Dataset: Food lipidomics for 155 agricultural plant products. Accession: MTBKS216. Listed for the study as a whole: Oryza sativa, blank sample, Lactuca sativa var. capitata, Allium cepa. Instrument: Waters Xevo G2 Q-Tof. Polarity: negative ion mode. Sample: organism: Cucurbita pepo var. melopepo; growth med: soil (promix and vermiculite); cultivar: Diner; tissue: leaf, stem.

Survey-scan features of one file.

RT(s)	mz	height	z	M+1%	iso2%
3	255.8251	2.5e2	-	-	-
4	136.8590	2.5e2	-	-	-
4	322.7135	3.1e2	-	-	-
4	121.0323	3.1e2	-	-	-
4	298.9994	2.6e2	-	-	-
4	142.8860	2.2e2	-	-	-
4	160.8433	6.1e2	-	-	-
4	341.0436	5.3e2	-	-	-
5	107.0256	3.4e2	-	-	-
5	143.8640	3.0e2	-	-	-
5	160.8397	4.4e2	-	-	-
5	320.7152	6.0e2	-	-	-
6	132.8674	6.3e2	-	-	-
6	144.8806	2.4e2	-	-	-
6	255.8242	3.2e2	-	-	-
7	182.9540	2.4e2	-	-	-
7	341.0476	4.2e2	-	-	-
7	102.9497	2.4e2	-	-	-
7	148.0519	3.8e2	-	-	-
7	320.7208	3.3e2	-	-	-
8	197.8089	4.4e2	-	-	-
8	261.8969	3.0e2	-	-	-
8	142.8833	2.2e2	-	-	-
8	194.0801	2.2e2	-	-	-
8	322.7105	3.0e2	-	-	-
8	180.9260	8.1e2	-	-	-
8	141.8663	4.8e2	-	-	-
8	195.8082	3.1e2	-	-	-
9	160.8436	6.9e2	-	-	-
9	109.0432	5.7e2	-	-	-
9	210.9529	7.9e2	-	-	-
9	252.9928	3.7e2	-	-	-
9	221.8429	5.7e2	-	-	-
10	136.8594	2.2e2	-	-	-
10	137.0116	4.6e2	-	-	-
10	322.7178	3.1e2	-	-	-
10	341.0499	3.0e2	-	-	-
10	178.9767	4.6e2	-	-	-
10	182.9543	2.2e2	-	-	-
10	184.9502	1.9e2	-	-	-
